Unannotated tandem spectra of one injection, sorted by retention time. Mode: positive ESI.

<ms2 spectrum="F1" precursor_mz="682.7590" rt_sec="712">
<mass>133.0846 144.0765 149.0959 166.0899 177.1114 249.1119 293.1371 680.7700 681.1071 682.7597</mass>
<height>0.29 0.47 0.64 0.35 0.21 0.32 0.24 0.36 0.36 1.00</height>
</ms2>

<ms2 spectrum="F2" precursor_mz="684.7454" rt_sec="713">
<mass>133.0849 144.0761 149.0954 177.1105 188.0993 210.1160 682.4250 682.7567 683.0878 684.7461</mass>
<height>0.62 1.00 0.85 0.76 0.66 0.64 0.90 0.94 0.83 0.97</height>
</ms2>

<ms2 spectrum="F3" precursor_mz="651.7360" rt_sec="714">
<mass>133.0812 144.0722 149.0910 166.0843 177.1066 249.1034 293.1293 513.3779 647.7119 651.7355</mass>
<height>0.64 0.66 1.00 0.41 0.49 0.57 0.44 0.47 0.35 0.73</height>
</ms2>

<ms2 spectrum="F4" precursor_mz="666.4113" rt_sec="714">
<mass>133.0820 144.0715 149.0911 166.0832 177.1072 188.0965 249.1045 293.1299 513.3761 666.4118</mass>
<height>0.35 0.66 1.00 0.56 0.40 0.35 0.44 0.38 0.49 0.71</height>
</ms2>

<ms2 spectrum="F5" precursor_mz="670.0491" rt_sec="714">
<mass>144.0711 149.0909 166.0834 177.1051 249.1034 293.1299 667.7271 668.0642 668.3995 670.0470</mass>
<height>0.33 0.41 0.35 0.29 0.28 0.29 0.83 1.00 0.66 0.59</height>
</ms2>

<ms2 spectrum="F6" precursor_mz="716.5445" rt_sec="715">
<mass>252.2597 253.2628 264.2602 265.2623 282.2695 518.4753 536.4865 537.4896 698.5331 699.5375</mass>
<height>0.25 0.06 1.00 0.24 0.14 0.13 0.27 0.14 0.52 0.24</height>
</ms2>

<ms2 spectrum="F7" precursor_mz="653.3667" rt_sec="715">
<mass>133.0771 144.0672 149.0859 166.0795 177.1012 249.0958 513.3617 651.3785 651.7131 653.3668</mass>
<height>0.21 0.31 0.42 0.21 0.22 0.24 0.19 0.33 0.25 1.00</height>
</ms2>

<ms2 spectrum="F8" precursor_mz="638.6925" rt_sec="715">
<mass>133.0766 144.0674 149.0866 177.0992 249.0968 293.1190 513.3591 636.7040 637.0391 638.6917</mass>
<height>0.34 0.37 0.67 0.35 0.28 0.30 0.30 0.34 0.30 1.00</height>
</ms2>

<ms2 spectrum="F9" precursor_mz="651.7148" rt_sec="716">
<mass>133.0766 144.0662 149.0862 166.0804 177.1006 249.0956 293.1186 513.3585 647.6894 651.7127</mass>
<height>0.55 0.44 1.00 0.47 0.42 0.51 0.42 0.58 0.28 0.61</height>
</ms2>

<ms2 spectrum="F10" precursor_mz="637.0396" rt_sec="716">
<mass>133.0773 144.0669 149.0856 177.0997 249.0959 293.1196 513.3596 632.6838 633.0145 637.0363</mass>
<height>0.51 0.50 1.00 0.52 0.40 0.62 0.48 0.34 0.45 0.61</height>
</ms2>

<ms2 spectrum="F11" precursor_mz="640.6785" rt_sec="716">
<mass>144.0667 149.0862 166.0785 249.0959 293.1183 513.3586 638.3567 638.6919 639.0259 640.6801</mass>
<height>0.26 0.38 0.21 0.19 0.27 0.21 0.78 1.00 0.55 0.78</height>
</ms2>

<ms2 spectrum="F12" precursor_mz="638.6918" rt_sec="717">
<mass>133.0757 144.0667 149.0864 166.0794 177.1004 249.0959 293.1187 513.3585 636.7042 638.6902</mass>
<height>0.43 0.36 0.60 0.26 0.35 0.39 0.31 0.29 0.29 1.00</height>
</ms2>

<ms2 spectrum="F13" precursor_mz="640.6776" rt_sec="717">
<mass>144.0670 149.0865 177.1007 249.0948 293.1205 513.3619 638.3538 638.6898 639.0286 640.6741</mass>
<height>0.35 0.54 0.22 0.30 0.23 0.31 0.72 0.79 0.32 1.00</height>
</ms2>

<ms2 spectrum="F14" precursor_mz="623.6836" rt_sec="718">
<mass>144.0678 149.0861 166.0806 177.1023 210.1032 249.0971 293.1194 513.3618 621.9889 623.6847</mass>
<height>0.48 0.81 0.47 0.33 0.31 0.64 0.51 0.34 1.00 0.89</height>
</ms2>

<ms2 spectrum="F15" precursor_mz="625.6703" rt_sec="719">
<mass>133.0759 144.0678 149.0865 166.0781 177.1001 249.0956 293.1197 623.6840 624.0138 625.6682</mass>
<height>0.40 0.31 0.29 0.30 0.26 0.27 0.28 0.56 0.60 1.00</height>
</ms2>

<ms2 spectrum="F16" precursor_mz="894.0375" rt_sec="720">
<mass>133.0811 144.0726 149.0912 177.1053 188.0972 513.3766 557.4009 558.4078 891.0561 894.0385</mass>
<height>0.98 0.39 0.63 0.83 0.46 0.53 1.00 0.46 0.59 0.93</height>
</ms2>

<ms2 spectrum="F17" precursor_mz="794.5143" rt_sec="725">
<mass>133.0856 144.0771 149.0961 177.1113 249.1127 513.3918 557.4197 579.3301 792.0128 792.5151</mass>
<height>0.27 0.16 0.33 0.19 0.13 0.22 0.27 0.14 0.94 1.00</height>
</ms2>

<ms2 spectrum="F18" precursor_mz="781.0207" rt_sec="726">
<mass>133.0858 144.0766 149.0961 166.0890 177.1120 513.3928 557.4197 558.4221 568.3055 781.0215</mass>
<height>0.73 0.41 1.00 0.35 0.45 0.65 0.84 0.33 0.53 0.67</height>
</ms2>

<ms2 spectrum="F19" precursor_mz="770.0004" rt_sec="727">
<mass>133.0855 149.0964 177.1118 249.1122 293.1386 513.3934 557.4211 767.5203 768.0224 770.0015</mass>
<height>0.18 0.30 0.15 0.11 0.14 0.14 0.17 0.15 0.12 1.00</height>
</ms2>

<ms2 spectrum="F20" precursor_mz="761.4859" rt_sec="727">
<mass>133.0856 144.0771 149.0963 177.1126 184.0738 249.1124 513.3943 546.2944 557.4204 761.4858</mass>
<height>0.49 0.32 0.56 0.31 1.00 0.29 0.52 0.40 0.46 0.54</height>
</ms2>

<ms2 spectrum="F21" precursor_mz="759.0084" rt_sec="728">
<mass>133.0855 149.0959 177.1123 184.0731 249.1120 293.1387 513.3935 546.2936 557.4196 759.0084</mass>
<height>0.91 1.00 0.45 0.98 0.40 0.35 0.60 0.41 0.80 0.46</height>
</ms2>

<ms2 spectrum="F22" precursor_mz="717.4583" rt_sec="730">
<mass>133.0859 149.0957 166.0896 177.1115 249.1117 293.1389 502.2675 513.3940 557.4210 717.4612</mass>
<height>0.50 0.96 0.30 0.55 0.33 0.34 0.58 1.00 0.66 0.69</height>
</ms2>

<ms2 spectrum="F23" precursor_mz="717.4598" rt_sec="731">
<mass>133.0860 149.0960 177.1122 249.1118 293.1381 502.2691 513.3940 557.4200 714.9798 717.4599</mass>
<height>0.60 1.00 0.49 0.39 0.51 0.51 0.97 0.72 0.37 0.93</height>
</ms2>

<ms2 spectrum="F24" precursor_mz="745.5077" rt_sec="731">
<mass>133.0856 144.0769 149.0958 166.0900 177.1114 249.1113 293.1385 513.3922 557.4201 745.5085</mass>
<height>0.37 0.50 1.00 0.28 0.40 0.39 0.41 0.30 0.30 0.74</height>
</ms2>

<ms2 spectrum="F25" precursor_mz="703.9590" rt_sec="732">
<mass>133.0852 144.0767 149.0960 249.1122 264.2684 293.1384 557.4206 701.4824 701.9828 703.9614</mass>
<height>0.13 0.12 0.25 0.10 0.13 0.13 0.12 0.15 0.14 1.00</height>
</ms2>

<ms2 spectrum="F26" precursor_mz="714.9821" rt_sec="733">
<mass>133.0857 144.0766 149.0959 177.1112 249.1119 293.1389 502.2696 513.3947 557.4200 558.4207</mass>
<height>0.67 0.29 0.89 0.49 0.45 0.41 0.31 1.00 0.64 0.33</height>
</ms2>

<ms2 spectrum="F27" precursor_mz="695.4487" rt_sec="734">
<mass>133.0856 144.0775 149.0961 177.1124 249.1135 480.2576 513.3957 514.3986 557.4204 695.4496</mass>
<height>0.56 0.43 0.83 0.49 0.44 0.60 1.00 0.42 0.60 0.62</height>
</ms2>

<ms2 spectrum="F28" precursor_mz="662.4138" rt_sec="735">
<mass>133.0854 149.0963 249.1122 293.1382 513.3936 651.4211 651.9221 659.9348 660.4366 662.4139</mass>
<height>0.03 0.08 0.05 0.04 0.05 0.05 0.05 0.33 0.29 1.00</height>
</ms2>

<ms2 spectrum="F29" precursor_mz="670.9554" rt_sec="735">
<mass>133.0861 149.0958 177.1106 249.1122 276.1538 293.1387 458.2421 513.3939 514.3989 557.4191</mass>
<height>0.39 0.72 0.31 0.45 0.24 0.38 0.30 1.00 0.23 0.32</height>
</ms2>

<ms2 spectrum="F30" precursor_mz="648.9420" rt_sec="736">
<mass>133.0856 149.0959 177.1115 232.1284 249.1117 254.1409 293.1384 436.2292 513.3944 514.3970</mass>
<height>0.62 0.71 0.30 0.27 0.47 0.25 0.54 0.32 1.00 0.26</height>
</ms2>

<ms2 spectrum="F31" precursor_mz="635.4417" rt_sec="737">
<mass>133.0856 144.0761 149.0960 177.1108 249.1118 293.1372 513.3933 629.4078 629.9074 635.4396</mass>
<height>0.46 0.29 1.00 0.30 0.56 0.47 0.54 0.59 0.35 0.33</height>
</ms2>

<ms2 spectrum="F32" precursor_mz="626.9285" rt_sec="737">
<mass>133.0859 149.0957 177.1119 232.1276 249.1110 276.1566 293.1362 513.3937 514.3987 557.4149</mass>
<height>0.59 0.79 0.40 0.48 0.76 0.38 0.78 1.00 0.47 0.43</height>
</ms2>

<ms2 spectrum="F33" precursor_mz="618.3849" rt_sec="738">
<mass>133.0844 149.0959 249.1109 293.1390 513.3907 607.3931 607.8953 615.9044 616.4077 618.3843</mass>
<height>0.06 0.12 0.08 0.10 0.08 0.06 0.08 0.13 0.17 1.00</height>
</ms2>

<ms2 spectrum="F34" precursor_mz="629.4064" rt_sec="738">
<mass>99.0426 133.0851 149.0958 177.1138 232.1296 249.1127 254.1425 293.1375 513.3920 611.3227</mass>
<height>0.30 0.46 1.00 0.45 0.38 0.51 0.40 0.61 0.77 0.34</height>
</ms2>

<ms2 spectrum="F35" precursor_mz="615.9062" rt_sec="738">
<mass>144.0769 149.0953 249.1116 254.1413 293.1381 392.2023 513.3918 607.3922 607.8958 615.9066</mass>
<height>0.30 0.73 0.38 0.31 0.48 0.34 0.48 0.55 0.41 1.00</height>
</ms2>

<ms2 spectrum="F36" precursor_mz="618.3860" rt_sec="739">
<mass>144.0774 149.0960 249.1132 293.1383 513.3938 607.3930 607.8950 615.9070 616.4073 618.3864</mass>
<height>0.05 0.10 0.06 0.06 0.05 0.06 0.06 0.13 0.12 1.00</height>
</ms2>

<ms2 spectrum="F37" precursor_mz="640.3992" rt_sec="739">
<mass>144.0766 149.0951 249.1116 293.1377 513.3957 629.4038 629.9109 637.9197 638.4221 640.3983</mass>
<height>0.06 0.11 0.06 0.05 0.05 0.07 0.04 0.18 0.20 1.00</height>
</ms2>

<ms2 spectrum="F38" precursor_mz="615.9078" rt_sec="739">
<mass>133.0854 149.0960 249.1113 293.1374 392.2023 474.2456 513.3946 607.3939 607.8950 615.9072</mass>
<height>0.20 0.54 0.33 0.37 0.19 0.24 0.33 0.45 0.30 1.00</height>
</ms2>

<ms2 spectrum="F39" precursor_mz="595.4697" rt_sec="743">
<mass>107.0835 135.1151 263.2362 265.2518 297.2785 313.2743 314.2791 337.2698 575.5004 595.4672</mass>
<height>0.10 0.10 0.10 0.15 0.30 0.17 0.10 0.12 0.16 1.00</height>
</ms2>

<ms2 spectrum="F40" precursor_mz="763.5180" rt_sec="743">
<mass>101.0710 102.0712 149.0940 177.1093 184.0727 185.0770 730.5872 760.5806 761.5897 763.5104</mass>
<height>0.70 0.05 0.05 0.06 1.00 0.06 0.06 0.29 0.17 0.12</height>
</ms2>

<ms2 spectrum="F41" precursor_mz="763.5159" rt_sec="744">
<mass>101.0699 124.9987 149.0947 157.1260 184.0732 185.0761 663.4639 727.5861 760.5771 761.5876</mass>
<height>1.00 0.06 0.07 0.05 0.95 0.16 0.05 0.06 0.16 0.21</height>
</ms2>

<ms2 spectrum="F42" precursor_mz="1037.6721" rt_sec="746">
<mass>133.0898 145.0490 149.0944 250.1170 293.1420 557.4246 1032.7135 1033.7229 1034.7350 1037.6705</mass>
<height>0.05 0.07 0.14 0.06 0.05 0.05 0.06 0.10 0.05 1.00</height>
</ms2>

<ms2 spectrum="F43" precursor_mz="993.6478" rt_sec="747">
<mass>145.0532 149.0937 177.1094 513.3944 559.4392 988.6860 989.6989 990.6946 991.6224 993.6454</mass>
<height>0.06 0.06 0.04 0.04 0.04 0.04 0.09 0.10 0.04 1.00</height>
</ms2>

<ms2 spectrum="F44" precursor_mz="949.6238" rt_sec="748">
<mass>133.0851 145.0505 149.0973 233.1080 557.4243 558.4263 944.6571 945.6661 946.6714 949.6217</mass>
<height>0.04 0.04 0.04 0.03 0.03 0.07 0.03 0.06 0.07 1.00</height>
</ms2>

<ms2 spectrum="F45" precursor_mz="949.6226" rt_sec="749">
<mass>133.0867 145.0516 233.0977 513.3933 514.4029 558.4215 559.4315 945.6581 949.6204</mass>
<height>0.05 0.05 0.04 0.07 0.05 0.04 0.05 0.07 1.00</height>
</ms2>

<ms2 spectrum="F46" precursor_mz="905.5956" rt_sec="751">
<mass>99.0458 133.0831 149.0970 165.0906 247.0962 901.6334 902.6317 903.1119 903.6156 905.5966</mass>
<height>0.04 0.04 0.05 0.04 0.04 0.09 0.10 0.08 0.07 1.00</height>
</ms2>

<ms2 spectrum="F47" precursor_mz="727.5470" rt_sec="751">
<mass>113.0588 149.0952 163.0387 164.0408 203.1244 685.4293 724.5709 725.5763 725.9667 727.5465</mass>
<height>0.09 0.04 0.24 0.07 0.05 0.05 0.26 0.18 0.05 1.00</height>
</ms2>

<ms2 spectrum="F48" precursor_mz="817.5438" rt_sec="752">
<mass>137.0457 189.0697 234.1041 551.2483 796.5767 799.5912 813.5901 814.5961 815.0402 817.5446</mass>
<height>0.01 0.01 0.02 0.02 0.01 0.01 0.01 0.02 0.02 1.00</height>
</ms2>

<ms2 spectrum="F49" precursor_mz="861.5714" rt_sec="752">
<mass>149.0949 189.0782 249.1123 277.1200 558.4193 727.5387 728.5605 857.6205 858.6269 861.5722</mass>
<height>0.04 0.04 0.02 0.03 0.02 0.02 0.02 0.02 0.03 1.00</height>
</ms2>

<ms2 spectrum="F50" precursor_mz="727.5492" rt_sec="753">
<mass>155.0694 163.0386 277.1320 279.1257 558.4205 724.5490 724.5668 725.5784 726.0328 727.5507</mass>
<height>0.06 0.11 0.05 0.05 0.05 0.08 0.07 0.14 0.06 1.00</height>
</ms2>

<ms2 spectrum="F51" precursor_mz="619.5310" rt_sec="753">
<mass>298.2798 299.2868 321.2397 323.2570 324.2591 617.5115 619.5311</mass>
<height>0.01 0.01 0.01 0.11 0.03 0.02 1.00</height>
</ms2>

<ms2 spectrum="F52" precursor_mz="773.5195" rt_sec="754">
<mass>145.0482 149.0952 176.1165 265.1931 339.2898 507.2279 558.4292 752.5193 769.5684 773.5191</mass>
<height>0.02 0.02 0.01 0.01 0.01 0.02 0.01 0.01 0.01 1.00</height>
</ms2>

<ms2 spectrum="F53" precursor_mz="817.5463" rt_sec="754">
<mass>133.0829 145.0494 149.0942 365.1779 365.2604 551.2605 656.6229 814.5311 814.5923 817.5465</mass>
<height>0.04 0.04 0.04 0.03 0.02 0.03 0.03 0.04 0.03 1.00</height>
</ms2>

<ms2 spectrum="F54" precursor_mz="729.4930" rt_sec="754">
<mass>211.1494 339.2880 463.1966 471.3056 677.5510 695.5679 696.5717 727.5516 727.6205 729.4941</mass>
<height>0.02 0.02 0.02 0.02 0.01 0.02 0.01 0.11 0.01 1.00</height>
</ms2>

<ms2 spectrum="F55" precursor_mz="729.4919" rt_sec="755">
<mass>201.1613 321.2554 339.2846 340.2696 471.3064 677.5506 678.5541 695.5599 727.5458 729.4915</mass>
<height>0.02 0.03 0.08 0.02 0.04 0.04 0.02 0.09 0.25 1.00</height>
</ms2>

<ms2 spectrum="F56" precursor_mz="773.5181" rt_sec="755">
<mass>149.0947 175.0936 176.0977 247.0930 507.2254 513.3950 607.4610 769.9933 773.5178</mass>
<height>0.06 0.02 0.04 0.03 0.02 0.04 0.02 0.06 1.00</height>
</ms2>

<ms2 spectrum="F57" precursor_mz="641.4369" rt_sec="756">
<mass>283.2621 297.2797 298.2805 327.2497 607.4614 638.5520 639.4883 639.5555 641.4382</mass>
<height>0.10 0.13 0.07 0.05 0.08 0.08 0.11 0.07 1.00</height>
</ms2>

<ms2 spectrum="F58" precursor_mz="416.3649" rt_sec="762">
<mass>122.0730 123.0798 150.0663 151.0757 152.0803 177.0908 191.1059 192.1109 205.1215 416.3647</mass>
<height>0.04 0.07 0.20 1.00 0.11 0.05 0.16 0.02 0.03 0.98</height>
</ms2>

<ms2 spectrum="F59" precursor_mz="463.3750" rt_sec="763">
<mass>319.2585 463.3751</mass>
<height>0.06 1.00</height>
</ms2>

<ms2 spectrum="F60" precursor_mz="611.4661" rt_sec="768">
<mass>279.2267 283.2632 293.2463 297.2773 311.2597 319.2218 333.2393 609.4796 609.5637 611.4650</mass>
<height>0.07 0.07 0.06 0.05 0.08 0.16 0.07 0.17 0.08 1.00</height>
</ms2>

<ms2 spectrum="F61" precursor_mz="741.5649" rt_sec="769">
<mass>149.0955 264.2686 306.2784 337.2764 379.2798 429.3673 726.5784 738.5413 739.5598 741.5656</mass>
<height>0.09 0.16 0.34 0.09 0.18 0.08 0.09 0.11 0.18 1.00</height>
</ms2>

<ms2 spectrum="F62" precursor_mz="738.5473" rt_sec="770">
<mass>115.0738 149.0941 303.2659 306.2770 307.2779 378.2943 513.3907 735.4643 736.4977 738.5430</mass>
<height>0.40 0.46 0.47 0.58 0.38 0.31 0.35 0.39 0.43 1.00</height>
</ms2>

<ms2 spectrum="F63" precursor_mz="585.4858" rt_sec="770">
<mass>264.2414 281.2481 306.2764 333.2373 583.4659 583.5363 585.4852</mass>
<height>0.06 0.06 0.07 0.06 0.13 0.04 1.00</height>
</ms2>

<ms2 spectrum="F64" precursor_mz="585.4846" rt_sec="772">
<mass>163.0390 281.2466 306.2750 307.2785 325.2891 333.2409 334.2494 583.4683 585.4831</mass>
<height>0.11 0.06 0.14 0.07 0.06 0.12 0.08 0.17 1.00</height>
</ms2>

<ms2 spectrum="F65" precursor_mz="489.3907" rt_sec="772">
<mass>319.2657 487.3596 489.3896</mass>
<height>0.05 0.06 1.00</height>
</ms2>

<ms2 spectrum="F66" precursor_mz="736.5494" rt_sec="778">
<mass>184.0727 306.2808 337.2780 349.2732 414.3035 415.3010 454.2936 455.2973 661.5175 736.5490</mass>
<height>0.06 0.07 0.04 0.05 0.06 0.07 0.14 0.04 0.05 1.00</height>
</ms2>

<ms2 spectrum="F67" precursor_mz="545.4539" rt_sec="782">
<mass>101.0724 545.4525</mass>
<height>0.02 1.00</height>
</ms2>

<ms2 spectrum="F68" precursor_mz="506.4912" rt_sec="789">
<mass>250.2521 264.2647 293.2495 488.4746 506.4871</mass>
<height>1.00 0.85 0.70 0.36 0.81</height>
</ms2>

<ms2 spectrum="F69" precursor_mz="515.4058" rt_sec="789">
<mass>297.2777 298.2780 515.4047</mass>
<height>0.09 0.04 1.00</height>
</ms2>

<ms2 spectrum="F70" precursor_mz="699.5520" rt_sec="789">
<mass>303.2661 337.2689 414.3008 417.2909 696.5379 696.5950 697.5270 699.5510</mass>
<height>0.05 0.08 0.09 0.05 0.07 0.06 0.24 1.00</height>
</ms2>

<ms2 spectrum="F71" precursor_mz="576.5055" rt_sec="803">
<mass>123.1147 247.2364 256.2654 297.2789 303.2754 356.0392 573.4744 574.3654 574.4776 576.5062</mass>
<height>0.18 0.10 0.17 0.13 0.13 0.20 0.35 0.12 0.17 1.00</height>
</ms2>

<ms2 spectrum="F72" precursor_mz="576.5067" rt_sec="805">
<mass>109.1006 256.2582 265.2510 297.2776 319.2581 560.5169 573.4716 574.4843 574.5430 576.5083</mass>
<height>0.07 0.08 0.10 0.16 0.06 0.10 0.14 0.05 0.09 1.00</height>
</ms2>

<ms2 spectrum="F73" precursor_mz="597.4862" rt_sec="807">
<mass>109.0993 135.1152 149.1317 247.2425 265.2524 266.2562 297.2790 298.2823 311.3198 597.4841</mass>
<height>0.07 0.16 0.09 0.14 0.19 0.09 1.00 0.36 0.06 0.67</height>
</ms2>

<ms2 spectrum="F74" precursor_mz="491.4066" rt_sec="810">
<mass>270.3186 319.2656 491.4072</mass>
<height>0.23 0.19 1.00</height>
</ms2>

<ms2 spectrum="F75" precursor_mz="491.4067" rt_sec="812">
<mass>242.2847 270.3156 491.4068</mass>
<height>0.09 0.11 1.00</height>
</ms2>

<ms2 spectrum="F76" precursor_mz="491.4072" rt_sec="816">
<mass>242.2856 270.3098 367.4976 491.4080</mass>
<height>0.02 0.02 0.02 1.00</height>
</ms2>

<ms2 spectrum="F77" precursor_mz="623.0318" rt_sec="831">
<mass>331.9519 351.9565 353.9615 393.9714 413.9779 455.9835 477.9862 540.0024 558.0175 623.0316</mass>
<height>0.70 0.45 0.25 0.39 0.34 0.28 0.24 0.77 0.35 1.00</height>
</ms2>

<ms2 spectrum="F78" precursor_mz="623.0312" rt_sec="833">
<mass>274.9321 289.9426 331.9532 351.9572 373.9549 393.9714 455.9873 477.9871 540.0056 623.0296</mass>
<height>0.20 0.22 0.36 0.37 0.21 0.49 0.28 0.30 0.87 1.00</height>
</ms2>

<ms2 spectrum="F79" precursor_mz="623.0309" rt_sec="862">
<mass>287.9437 292.9245 311.9474 331.9564 415.9727 475.9870 477.9889 540.0063 558.0187 623.0312</mass>
<height>0.27 0.28 0.27 0.29 0.31 0.47 0.36 1.00 0.32 0.86</height>
</ms2>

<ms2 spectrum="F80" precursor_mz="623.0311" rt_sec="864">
<mass>331.9525 336.9479 393.9666 413.9695 415.9725 455.9856 475.9892 477.9940 540.0048 623.0331</mass>
<height>0.40 0.54 0.64 0.62 0.42 0.45 0.38 0.50 0.83 1.00</height>
</ms2>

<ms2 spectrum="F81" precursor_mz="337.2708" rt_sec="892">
<mass>335.2536 337.2687</mass>
<height>0.16 1.00</height>
</ms2>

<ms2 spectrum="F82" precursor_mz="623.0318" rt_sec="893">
<mass>291.9388 331.9566 413.9754 415.9708 455.9802 475.9940 477.9957 540.0020 558.0128 623.0322</mass>
<height>0.25 0.19 0.52 0.26 0.34 0.29 0.36 0.34 0.34 1.00</height>
</ms2>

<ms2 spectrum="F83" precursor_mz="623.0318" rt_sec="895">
<mass>289.9396 373.9605 393.9660 413.9728 415.9722 455.9897 475.9864 477.9833 540.0042 623.0323</mass>
<height>0.48 0.48 0.53 0.57 0.39 0.39 0.54 0.37 1.00 0.82</height>
</ms2>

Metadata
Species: Homo sapiens
Mass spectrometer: maXis
Study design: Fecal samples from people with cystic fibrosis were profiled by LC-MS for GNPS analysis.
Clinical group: cystic fibrosis
Material: feces
Data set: CF Fecal study
